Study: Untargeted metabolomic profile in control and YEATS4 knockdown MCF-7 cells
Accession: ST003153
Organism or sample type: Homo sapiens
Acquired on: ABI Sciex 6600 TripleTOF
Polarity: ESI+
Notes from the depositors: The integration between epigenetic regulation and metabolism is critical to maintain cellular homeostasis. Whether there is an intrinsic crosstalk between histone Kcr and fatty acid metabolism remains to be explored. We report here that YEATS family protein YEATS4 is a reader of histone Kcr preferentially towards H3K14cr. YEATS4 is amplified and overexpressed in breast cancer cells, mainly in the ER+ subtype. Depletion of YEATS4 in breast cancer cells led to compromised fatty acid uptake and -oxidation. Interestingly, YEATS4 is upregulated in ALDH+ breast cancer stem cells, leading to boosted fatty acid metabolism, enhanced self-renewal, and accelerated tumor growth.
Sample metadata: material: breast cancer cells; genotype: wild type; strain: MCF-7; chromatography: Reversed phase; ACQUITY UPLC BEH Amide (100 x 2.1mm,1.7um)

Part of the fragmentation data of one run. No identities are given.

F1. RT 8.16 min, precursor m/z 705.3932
69.073 (63), 70.068 (96), 72.083 (63), 86.099 (126), 129.106 (126), 187.083 (63), 215.148 (63), 230.120 (63), 240.143 (63), 255.192 (33), 259.113 (63), 260.175 (33), 379.175 (63), 389.906 (63), 438.898 (63), 443.707 (96), 456.224 (63), 516.627 (63), 569.262 (63), 607.953 (63), 622.776 (63), 650.411 (63), 669.128 (63), 670.390 (63), 670.637 (63), 675.735 (63), 703.255 (63), 705.396 (999)

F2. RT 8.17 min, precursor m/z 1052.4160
72.081 (603), 86.096 (999), 129.962 (396), 136.077 (396), 147.119 (396), 159.080 (396), 184.080 (603), 244.101 (603), 278.126 (396), 319.211 (791), 320.212 (396), 326.311 (396), 357.168 (603), 409.892 (396), 465.114 (396), 470.253 (999), 682.323 (396), 705.829 (791), 705.971 (791), 757.382 (396), 766.662 (396), 1027.308 (603), 1027.844 (603), 1028.339 (603), 1048.064 (791), 1049.284 (603), 1050.550 (791), 1050.728 (603)

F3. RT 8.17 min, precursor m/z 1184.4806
175.125 (338), 195.961 (338), 325.129 (516), 470.244 (338), 487.173 (999), 503.245 (338), 601.252 (338), 649.243 (854), 669.269 (177), 670.590 (177), 672.633 (177), 673.136 (177), 681.284 (516), 681.831 (177), 686.713 (177), 789.524 (338), 811.312 (516), 843.354 (338), 973.369 (516), 1005.359 (338), 1051.589 (338), 1051.835 (338), 1106.614 (338), 1148.904 (338), 1149.862 (338), 1165.090 (338), 1166.904 (338), 1167.476 (338)

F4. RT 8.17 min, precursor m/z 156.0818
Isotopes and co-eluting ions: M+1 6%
56.050 (81), 66.036 (33), 68.050 (37), 81.046 (107), 82.054 (202), 83.063 (618), 93.047 (401), 95.064 (89), 110.075 (999), 111.059 (14)

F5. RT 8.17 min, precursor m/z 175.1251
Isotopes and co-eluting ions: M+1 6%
43.030 (12), 60.058 (85), 70.067 (999), 71.051 (18), 72.082 (21), 116.073 (27), 130.100 (26)

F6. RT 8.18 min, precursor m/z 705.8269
44.051 (55), 60.057 (107), 70.067 (999), 86.098 (455), 87.102 (55), 102.058 (92), 106.054 (55), 112.089 (55), 114.057 (55), 116.077 (37), 129.104 (73), 130.103 (73), 187.076 (37), 215.148 (55), 443.704 (55), 569.279 (112), 592.326 (55), 644.311 (55), 648.119 (55), 657.048 (55), 660.857 (55), 675.895 (55), 676.067 (92), 676.235 (55), 700.373 (73), 703.542 (73), 703.680 (73), 705.822 (402)

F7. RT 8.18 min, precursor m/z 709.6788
60.046 (255), 84.047 (143), 86.098 (93), 102.058 (156), 106.051 (999), 129.103 (205), 217.088 (137), 635.136 (139), 635.349 (260), 635.551 (172), 638.758 (121), 638.957 (134), 655.575 (498), 655.769 (814), 655.978 (836), 656.176 (292), 656.385 (110), 657.966 (239), 658.172 (137), 661.168 (242), 661.367 (361), 661.576 (466), 661.775 (173), 706.247 (99), 707.249 (268), 707.391 (457), 707.533 (316), 707.671 (90)

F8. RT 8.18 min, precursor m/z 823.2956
106.051 (14), 129.109 (19), 226.128 (14), 244.136 (14), 655.589 (14), 655.773 (19), 655.978 (14), 656.180 (14), 661.565 (14), 707.241 (14), 707.402 (14), 745.175 (14), 778.427 (14), 788.943 (14), 790.950 (14), 805.964 (14), 806.128 (14), 807.609 (14), 807.777 (19), 810.271 (14), 810.443 (60), 810.623 (24), 810.779 (19), 820.279 (14), 820.456 (14), 820.899 (19), 821.096 (19), 823.296 (999)

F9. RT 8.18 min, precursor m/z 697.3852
70.070 (333), 88.941 (333), 102.058 (333), 104.052 (333), 129.101 (333), 170.058 (333), 183.150 (333), 217.179 (333), 238.013 (333), 240.147 (333), 248.180 (333), 261.305 (333), 299.144 (333), 346.160 (333), 353.226 (333), 355.170 (333), 374.958 (333), 452.303 (333), 457.266 (333), 504.409 (333), 507.351 (333), 524.370 (333), 532.291 (333), 533.342 (333), 534.300 (333), 557.295 (333), 586.287 (666), 655.579 (999)

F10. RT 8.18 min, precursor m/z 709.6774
60.045 (251), 70.067 (130), 84.047 (117), 102.056 (262), 106.054 (999), 129.106 (140), 187.078 (83), 217.088 (131), 635.150 (106), 635.349 (301), 635.551 (212), 638.758 (171), 638.957 (103), 655.571 (511), 655.773 (959), 655.978 (624), 656.180 (238), 657.772 (136), 657.966 (194), 658.165 (99), 661.175 (278), 661.378 (209), 661.576 (279), 661.779 (91), 707.099 (86), 707.249 (187), 707.391 (317), 707.544 (205)

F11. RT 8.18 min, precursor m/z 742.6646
60.045 (199), 84.084 (298), 86.087 (199), 102.056 (199), 106.053 (653), 129.106 (199), 176.162 (199), 185.135 (199), 187.081 (298), 209.104 (199), 217.094 (199), 546.972 (199), 565.844 (199), 566.325 (199), 615.363 (199), 619.305 (199), 625.325 (199), 635.143 (298), 635.349 (199), 655.586 (298), 655.777 (999), 655.974 (563), 656.165 (298), 661.374 (298), 661.573 (398), 707.387 (298), 707.540 (298), 709.965 (398)

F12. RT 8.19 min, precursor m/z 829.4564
70.065 (150), 84.084 (150), 85.086 (75), 86.099 (187), 101.075 (75), 102.060 (75), 106.057 (75), 129.103 (187), 185.097 (75), 198.139 (75), 212.122 (75), 226.132 (112), 243.142 (75), 244.142 (75), 313.204 (75), 396.309 (75), 608.306 (75), 619.323 (75), 643.177 (75), 706.113 (75), 706.258 (112), 706.397 (75), 712.416 (75), 713.065 (75), 742.415 (112), 742.652 (112), 787.384 (112), 829.453 (999)

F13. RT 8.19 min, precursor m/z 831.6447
129.103 (301), 184.083 (150), 244.138 (150), 745.927 (150), 754.750 (150), 773.686 (150), 773.940 (150), 774.186 (150), 801.418 (150), 810.119 (150), 810.951 (150), 811.616 (150), 814.601 (150), 819.715 (150), 822.688 (150), 826.227 (150), 826.465 (225), 826.707 (225), 826.966 (150), 828.628 (301), 828.786 (301), 828.951 (376), 829.125 (784), 829.295 (759), 829.461 (999), 829.631 (376), 829.781 (301), 829.963 (150)

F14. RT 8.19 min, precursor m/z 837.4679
175.119 (17), 184.079 (34), 194.199 (17), 217.094 (17), 226.134 (17), 230.888 (17), 244.103 (17), 338.153 (17), 340.211 (17), 341.827 (17), 344.720 (17), 416.999 (17), 493.469 (17), 496.946 (17), 509.306 (17), 590.914 (17), 671.045 (34), 814.132 (34), 826.210 (34), 831.458 (240), 831.616 (687), 831.790 (999), 831.957 (633), 832.119 (580), 832.297 (68), 833.855 (34), 834.228 (34), 837.466 (553)

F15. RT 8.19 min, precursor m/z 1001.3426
217.144 (27), 218.218 (27), 231.057 (14), 316.158 (14), 325.172 (14), 326.895 (14), 332.953 (14), 334.771 (14), 355.178 (14), 358.116 (14), 364.702 (14), 367.154 (14), 368.839 (14), 382.790 (14), 390.892 (14), 396.122 (14), 673.829 (14), 678.301 (14), 716.834 (14), 815.307 (27), 831.794 (41), 831.961 (27), 837.137 (27), 837.475 (27), 837.796 (27), 837.946 (55), 838.129 (27), 1001.339 (999)

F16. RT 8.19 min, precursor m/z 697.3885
70.073 (500), 102.056 (500), 120.081 (500), 148.070 (999), 183.158 (500), 205.091 (999), 387.191 (500), 422.056 (428), 424.346 (500), 438.118 (500), 441.297 (428), 441.661 (428), 506.080 (428), 509.091 (428), 510.262 (428), 512.964 (428), 513.785 (428), 517.720 (428), 522.287 (428), 522.785 (428), 523.013 (428), 523.344 (428), 543.268 (500), 641.104 (500), 655.838 (500), 661.338 (500), 661.782 (999), 680.323 (500)

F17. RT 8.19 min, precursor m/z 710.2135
60.045 (241), 70.069 (159), 84.082 (305), 86.098 (171), 102.058 (254), 106.053 (999), 129.108 (257), 217.088 (142), 635.352 (179), 635.551 (183), 638.960 (161), 639.152 (112), 655.568 (103), 655.773 (377), 655.982 (600), 656.176 (657), 656.374 (254), 656.572 (122), 658.172 (141), 658.367 (207), 661.385 (163), 661.569 (326), 661.779 (354), 661.974 (126), 707.391 (290), 707.540 (441), 707.682 (205), 707.824 (240)

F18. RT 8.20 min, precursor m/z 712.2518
84.046 (505), 86.099 (155), 101.068 (155), 102.059 (387), 106.054 (999), 129.105 (387), 141.105 (155), 187.078 (232), 217.088 (155), 226.117 (155), 230.118 (155), 274.126 (155), 341.178 (155), 479.259 (155), 601.321 (155), 619.340 (155), 620.334 (155), 635.349 (155), 635.540 (232), 635.760 (155), 638.765 (155), 638.950 (155), 655.784 (310), 655.967 (387), 656.176 (789), 657.967 (310), 661.580 (310), 707.536 (232)

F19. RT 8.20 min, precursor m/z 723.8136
70.066 (282), 86.095 (188), 106.053 (999), 185.063 (94), 199.816 (94), 217.094 (188), 235.104 (94), 253.148 (94), 299.871 (94), 368.156 (94), 439.210 (94), 618.515 (94), 626.316 (94), 629.355 (94), 635.349 (188), 635.544 (94), 638.754 (94), 640.570 (94), 642.169 (94), 648.373 (94), 652.366 (94), 653.518 (94), 655.780 (188), 655.982 (188), 656.183 (188), 658.172 (188), 658.760 (188), 710.114 (188)

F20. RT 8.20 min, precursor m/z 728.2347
114.011 (500), 148.066 (500), 169.109 (500), 184.047 (500), 187.145 (500), 214.254 (500), 223.040 (500), 258.109 (999), 259.102 (500), 276.128 (500), 289.342 (500), 309.934 (500), 342.147 (500), 358.712 (500), 371.161 (500), 510.033 (500), 519.670 (500), 531.264 (500), 545.701 (500), 553.218 (500), 554.598 (500), 638.957 (999), 655.571 (999), 655.967 (999), 661.374 (999), 661.584 (999), 707.394 (999), 707.828 (999)

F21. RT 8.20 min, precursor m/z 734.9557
60.046 (400), 70.064 (400), 101.073 (400), 106.057 (999), 226.087 (200), 251.247 (200), 257.144 (200), 259.837 (200), 276.075 (200), 308.084 (200), 322.290 (200), 342.194 (200), 366.801 (200), 370.136 (200), 378.751 (200), 655.571 (799), 655.777 (599), 655.985 (400), 656.176 (400), 656.367 (400), 658.190 (400), 661.161 (400), 661.381 (400), 661.569 (400), 661.775 (400), 690.962 (400), 707.387 (400), 728.405 (400)

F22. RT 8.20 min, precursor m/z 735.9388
70.067 (999), 86.099 (475), 134.844 (238), 169.143 (357), 171.084 (238), 185.097 (594), 189.128 (357), 197.132 (238), 217.090 (475), 240.143 (475), 268.165 (238), 302.168 (238), 325.233 (238), 330.189 (475), 331.861 (238), 353.240 (238), 381.236 (357), 436.266 (238), 452.285 (238), 610.124 (475), 610.388 (475), 610.634 (357), 661.580 (357), 684.391 (357), 707.540 (357), 710.096 (357), 724.901 (357), 725.416 (357)

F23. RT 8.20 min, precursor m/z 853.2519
72.083 (400), 86.098 (999), 120.086 (400), 166.087 (400), 223.120 (200), 224.095 (200), 242.174 (200), 245.766 (400), 287.154 (400), 305.836 (200), 564.100 (400), 564.357 (400), 610.145 (400), 610.381 (400), 707.249 (400), 724.916 (400), 751.792 (599), 752.123 (400), 813.162 (599), 813.487 (400), 813.823 (799), 817.287 (400), 817.677 (400), 823.623 (599), 823.801 (799), 823.970 (599), 824.140 (599), 824.321 (400)

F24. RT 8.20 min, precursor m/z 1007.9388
86.095 (505), 226.109 (169), 245.138 (169), 287.156 (337), 300.158 (169), 312.694 (169), 325.132 (842), 329.676 (169), 331.035 (169), 451.159 (169), 487.192 (999), 587.241 (169), 649.250 (674), 793.663 (169), 811.292 (505), 811.960 (169), 813.619 (169), 818.167 (169), 823.417 (169), 831.081 (337), 900.262 (337), 900.506 (337), 904.077 (337), 966.777 (337), 981.911 (337), 982.466 (337), 988.360 (505), 1007.945 (337)

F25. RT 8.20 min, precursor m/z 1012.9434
259.149 (29), 262.039 (29), 265.248 (29), 302.050 (29), 413.428 (29), 422.732 (29), 484.825 (29), 504.175 (29), 505.527 (29), 522.461 (29), 534.856 (29), 577.676 (29), 607.759 (29), 613.172 (29), 615.143 (29), 649.229 (29), 679.532 (29), 704.292 (29), 900.519 (88), 993.146 (88), 993.341 (674), 993.554 (999), 993.749 (505), 993.944 (147), 994.161 (88), 1007.744 (59), 1007.949 (59), 1008.119 (59)

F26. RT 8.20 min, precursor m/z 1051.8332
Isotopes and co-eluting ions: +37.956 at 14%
198.886 (73), 244.105 (73), 330.184 (73), 357.154 (73), 392.165 (73), 440.268 (73), 471.067 (73), 492.255 (73), 531.377 (73), 607.270 (73), 619.617 (73), 770.043 (73), 801.422 (73), 848.021 (73), 900.418 (73), 928.046 (73), 940.077 (73), 993.151 (145), 993.350 (290), 993.545 (999), 993.775 (290), 994.152 (145), 1007.851 (145), 1008.199 (145), 1013.342 (218), 1027.330 (145), 1027.573 (218), 1051.826 (145)

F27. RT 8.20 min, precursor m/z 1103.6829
237.929 (500), 279.191 (500), 496.790 (500), 609.007 (500), 648.033 (500), 651.325 (500), 654.068 (500), 667.514 (500), 672.903 (500), 770.421 (999), 813.158 (999), 837.621 (500), 889.486 (999), 958.244 (500), 958.583 (500), 958.884 (500), 963.489 (500), 982.206 (999), 1021.352 (999), 1030.675 (500), 1031.668 (500), 1051.953 (999), 1054.005 (999), 1079.716 (999), 1080.519 (999), 1089.240 (999), 1100.722 (999), 1101.165 (999)

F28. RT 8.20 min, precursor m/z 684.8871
70.067 (799), 70.926 (400), 86.099 (400), 129.109 (400), 148.063 (400), 183.163 (200), 193.197 (200), 195.046 (200), 201.094 (200), 213.096 (200), 282.026 (200), 297.217 (200), 313.201 (200), 319.694 (200), 336.746 (200), 402.220 (599), 430.115 (599), 543.326 (400), 585.243 (400), 655.575 (799), 655.787 (999), 655.982 (599), 656.191 (400), 656.371 (599), 657.974 (400), 658.374 (400), 661.175 (400), 661.378 (400)

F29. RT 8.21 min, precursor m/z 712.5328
70.067 (370), 74.062 (370), 84.083 (370), 102.058 (370), 106.050 (999), 129.106 (370), 136.080 (370), 184.079 (370), 196.129 (185), 217.084 (185), 313.191 (370), 340.161 (370), 341.859 (185), 345.146 (185), 378.387 (185), 635.352 (370), 638.548 (370), 642.161 (370), 652.581 (370), 655.579 (370), 655.780 (924), 655.989 (370), 656.173 (370), 657.566 (370), 657.959 (370), 659.373 (370), 663.704 (370), 685.226 (739)

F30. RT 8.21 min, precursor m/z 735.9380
70.066 (999), 72.083 (85), 86.099 (170), 106.053 (85), 157.105 (85), 169.136 (128), 184.078 (85), 185.091 (213), 197.140 (85), 217.090 (128), 240.136 (85), 268.172 (170), 330.176 (128), 355.207 (85), 381.233 (85), 436.284 (85), 452.276 (85), 564.107 (85), 564.347 (85), 605.326 (85), 605.609 (85), 610.124 (379), 610.384 (128), 610.627 (128), 655.978 (85), 686.411 (128), 724.901 (170), 725.397 (170)

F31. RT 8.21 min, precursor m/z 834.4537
194.159 (42), 210.784 (42), 215.062 (42), 239.164 (42), 346.311 (84), 365.228 (84), 381.186 (42), 486.299 (42), 505.103 (42), 564.114 (84), 610.120 (169), 610.367 (126), 671.158 (84), 712.299 (84), 751.784 (126), 780.801 (84), 813.170 (126), 813.499 (126), 813.831 (84), 814.164 (84), 817.484 (84), 817.689 (84), 823.478 (84), 831.122 (84), 831.438 (84), 831.616 (84), 831.778 (84), 834.447 (999)

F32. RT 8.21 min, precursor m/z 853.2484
86.098 (101), 184.079 (50), 217.144 (50), 223.124 (50), 252.130 (50), 259.149 (50), 261.294 (50), 287.161 (50), 303.861 (101), 315.000 (50), 406.666 (50), 424.882 (50), 468.724 (50), 472.187 (50), 486.132 (50), 489.932 (50), 511.214 (50), 529.206 (50), 570.275 (50), 823.797 (101), 823.978 (101), 824.462 (101), 834.115 (202), 834.289 (749), 834.452 (578), 834.618 (999), 834.789 (252), 834.943 (151)

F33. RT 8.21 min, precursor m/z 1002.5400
217.142 (74), 225.999 (74), 239.807 (74), 281.828 (74), 287.121 (74), 370.382 (74), 455.441 (74), 524.898 (74), 546.259 (74), 546.739 (74), 573.300 (74), 680.353 (74), 705.071 (74), 737.468 (74), 738.808 (74), 776.178 (74), 781.091 (74), 784.343 (74), 816.432 (74), 823.837 (74), 823.962 (149), 824.131 (74), 825.108 (74), 828.284 (74), 832.147 (74), 835.572 (74), 900.249 (149), 1002.535 (999)

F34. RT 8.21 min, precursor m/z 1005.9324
70.066 (599), 196.775 (400), 199.104 (200), 202.085 (200), 203.244 (200), 217.144 (200), 245.145 (400), 287.168 (400), 297.900 (200), 315.187 (200), 376.869 (200), 380.978 (200), 474.192 (200), 479.492 (200), 504.317 (200), 525.179 (200), 544.313 (200), 548.166 (200), 588.133 (200), 834.301 (400), 979.759 (400), 1002.162 (400), 1002.366 (400), 1002.544 (799), 1002.740 (799), 1002.932 (599), 1003.145 (400), 1005.929 (999)

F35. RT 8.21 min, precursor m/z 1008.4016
86.098 (114), 163.063 (114), 192.021 (57), 217.146 (114), 223.076 (57), 275.118 (57), 280.200 (57), 286.706 (57), 286.937 (57), 288.148 (57), 325.124 (999), 407.239 (57), 487.192 (898), 488.772 (114), 505.189 (57), 595.216 (114), 649.247 (432), 811.312 (284), 900.595 (114), 973.369 (114), 979.737 (114), 982.391 (114), 991.375 (114), 992.478 (114), 1005.711 (171), 1005.943 (171), 1006.134 (114), 1006.482 (114)

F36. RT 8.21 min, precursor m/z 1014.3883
165.933 (250), 168.807 (250), 204.092 (749), 254.974 (250), 266.843 (250), 325.127 (999), 366.142 (500), 369.085 (250), 408.357 (250), 413.311 (250), 422.290 (250), 436.801 (250), 452.770 (250), 487.201 (749), 494.000 (250), 505.195 (250), 527.513 (250), 528.214 (500), 542.789 (250), 649.261 (500), 666.643 (250), 690.316 (250), 852.336 (500), 982.281 (500), 994.529 (500), 995.167 (500), 995.326 (500), 995.757 (500)

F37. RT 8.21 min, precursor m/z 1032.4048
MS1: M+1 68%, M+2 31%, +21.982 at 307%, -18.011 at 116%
163.063 (102), 204.092 (333), 222.105 (999), 325.132 (204), 366.166 (102), 384.161 (255), 459.249 (51), 480.795 (51), 484.123 (51), 487.176 (153), 528.217 (153), 546.246 (204), 556.724 (51), 568.562 (51), 591.252 (51), 690.290 (153), 708.292 (153), 760.944 (51), 852.348 (255), 870.339 (355), 993.155 (102), 993.341 (102), 993.554 (153), 994.759 (102), 995.366 (102), 1010.735 (102), 1014.380 (453), 1032.399 (412)

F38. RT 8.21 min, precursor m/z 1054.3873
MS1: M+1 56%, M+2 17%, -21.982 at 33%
366.153 (10), 384.169 (10), 546.229 (15), 708.284 (10), 823.232 (10), 844.697 (10), 993.346 (15), 993.554 (10), 993.735 (10), 993.944 (10), 997.536 (10), 1014.429 (15), 1032.408 (15), 1032.584 (10), 1032.860 (10), 1051.147 (10), 1054.398 (999)

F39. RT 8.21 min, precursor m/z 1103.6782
184.083 (73), 199.060 (37), 233.055 (37), 243.046 (37), 250.310 (37), 258.240 (73), 468.986 (37), 584.930 (37), 605.395 (37), 702.752 (37), 828.013 (37), 890.015 (73), 958.244 (73), 958.583 (110), 1021.622 (73), 1023.644 (37), 1025.704 (37), 1026.096 (37), 1026.371 (37), 1028.407 (37), 1030.071 (37), 1032.223 (37), 1053.390 (73), 1054.375 (999), 1054.494 (73), 1054.631 (73), 1100.242 (73), 1100.475 (73)

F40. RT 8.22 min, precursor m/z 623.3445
60.045 (666), 70.068 (999), 84.046 (666), 86.100 (333), 86.981 (666), 88.038 (333), 106.056 (666), 154.011 (333), 183.053 (333), 187.081 (333), 199.088 (333), 226.128 (333), 255.816 (333), 267.211 (333), 273.215 (333), 288.895 (333), 311.748 (333), 337.161 (333), 342.980 (333), 381.178 (333), 420.934 (333), 434.486 (285), 434.809 (285), 442.237 (333), 514.289 (333), 585.206 (333), 612.459 (333), 623.344 (333)

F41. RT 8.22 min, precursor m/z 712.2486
60.045 (363), 70.068 (545), 84.042 (363), 106.051 (999), 120.084 (363), 129.101 (363), 184.070 (182), 186.116 (182), 195.110 (182), 200.224 (182), 204.098 (363), 209.102 (363), 217.088 (363), 218.094 (182), 226.126 (182), 228.276 (182), 235.097 (182), 240.106 (363), 308.101 (363), 425.253 (182), 426.198 (182), 619.361 (363), 625.349 (363), 658.973 (363), 659.171 (545), 659.381 (363), 664.972 (363), 665.167 (363)

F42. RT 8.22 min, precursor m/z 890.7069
70.067 (112), 184.081 (112), 240.145 (112), 304.125 (112), 330.187 (56), 335.360 (56), 342.342 (56), 520.846 (56), 522.580 (56), 536.511 (56), 551.207 (56), 557.278 (112), 664.370 (56), 684.380 (56), 685.377 (56), 695.080 (112), 769.918 (112), 807.621 (112), 813.286 (112), 819.064 (112), 829.288 (112), 831.616 (112), 832.135 (112), 841.946 (112), 858.275 (112), 876.507 (112), 887.530 (112), 890.711 (999)

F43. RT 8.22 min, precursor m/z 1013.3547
191.000 (18), 204.094 (18), 209.861 (18), 364.941 (18), 365.110 (18), 367.264 (18), 445.912 (18), 451.422 (18), 568.042 (18), 593.243 (18), 749.535 (36), 849.880 (36), 890.715 (54), 890.908 (54), 891.114 (36), 993.337 (72), 993.554 (569), 993.740 (959), 993.957 (999), 994.152 (385), 994.369 (36), 995.677 (36), 1002.522 (36), 1002.918 (36), 1009.543 (36), 1009.949 (36), 1010.168 (36), 1013.355 (751)

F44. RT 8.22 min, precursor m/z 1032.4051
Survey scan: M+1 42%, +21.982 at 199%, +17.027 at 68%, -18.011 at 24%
138.055 (59), 163.063 (185), 168.079 (59), 184.085 (59), 204.088 (502), 222.105 (866), 325.127 (253), 345.384 (59), 366.156 (351), 384.166 (663), 487.186 (148), 510.182 (59), 528.217 (119), 541.916 (59), 546.216 (234), 649.250 (59), 690.275 (220), 708.299 (199), 852.344 (289), 853.337 (59), 870.344 (539), 993.545 (676), 993.735 (257), 993.966 (119), 994.360 (89), 1013.360 (148), 1014.412 (601), 1032.417 (999)

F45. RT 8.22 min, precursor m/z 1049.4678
99.070 (50), 126.065 (50), 163.065 (75), 184.078 (50), 204.096 (196), 222.105 (890), 325.122 (315), 366.153 (75), 384.166 (327), 433.131 (50), 487.186 (100), 528.217 (100), 546.223 (247), 649.236 (125), 690.290 (75), 708.284 (191), 811.312 (50), 852.336 (251), 870.344 (585), 972.926 (50), 994.546 (50), 1002.024 (50), 1002.945 (50), 1003.889 (50), 1006.928 (50), 1010.137 (50), 1014.389 (405), 1032.417 (999)

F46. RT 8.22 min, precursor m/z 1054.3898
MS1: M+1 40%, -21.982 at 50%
1051.142 (9), 1054.393 (999)

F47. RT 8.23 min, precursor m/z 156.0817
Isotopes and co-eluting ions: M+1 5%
56.051 (100), 66.034 (30), 68.051 (43), 69.048 (11), 81.048 (105), 82.055 (229), 83.063 (870), 93.050 (343), 95.064 (116), 110.076 (999), 111.062 (21)

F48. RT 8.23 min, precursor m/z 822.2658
54.017 (52), 56.053 (52), 68.052 (52), 81.049 (105), 82.055 (105), 83.064 (543), 93.046 (262), 95.060 (105), 104.058 (52), 110.073 (999), 111.060 (105), 136.079 (52), 164.865 (52), 179.901 (52), 184.076 (52), 219.774 (52), 249.135 (52), 264.180 (52), 284.213 (52), 343.891 (52), 344.300 (105), 350.977 (52), 359.818 (52), 363.040 (52), 482.291 (52), 557.823 (52), 573.694 (52), 595.624 (52)

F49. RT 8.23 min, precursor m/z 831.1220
84.082 (125), 129.103 (125), 159.153 (62), 184.080 (62), 184.224 (62), 256.104 (62), 352.165 (62), 389.781 (125), 456.471 (62), 500.433 (62), 504.188 (62), 619.312 (62), 621.759 (62), 638.996 (62), 661.063 (62), 686.014 (62), 745.923 (62), 749.374 (62), 753.373 (62), 759.313 (62), 769.431 (62), 804.716 (125), 822.063 (743), 822.269 (999), 822.466 (250), 822.732 (125), 822.857 (125), 831.126 (461)

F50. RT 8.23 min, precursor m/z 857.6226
168.070 (51), 169.897 (51), 204.100 (51), 204.862 (51), 306.318 (51), 341.415 (51), 352.809 (51), 406.924 (51), 446.239 (51), 459.168 (51), 608.306 (51), 699.604 (51), 822.672 (101), 825.286 (101), 827.961 (253), 828.122 (984), 828.300 (502), 828.458 (380), 828.644 (101), 830.798 (101), 830.952 (363), 831.126 (203), 831.292 (101), 831.454 (488), 831.633 (999), 831.815 (152), 841.314 (101), 841.620 (101)

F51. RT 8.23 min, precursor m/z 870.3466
104.888 (219), 186.083 (109), 204.100 (219), 222.107 (328), 245.766 (109), 257.011 (109), 277.716 (109), 325.129 (109), 374.045 (109), 384.166 (219), 415.101 (109), 546.230 (219), 603.291 (109), 617.320 (109), 666.930 (109), 683.145 (109), 690.216 (109), 708.277 (219), 827.957 (437), 828.135 (437), 828.280 (999), 828.458 (702), 828.636 (219), 831.637 (328), 837.959 (219), 838.126 (219), 852.303 (219), 870.340 (219)
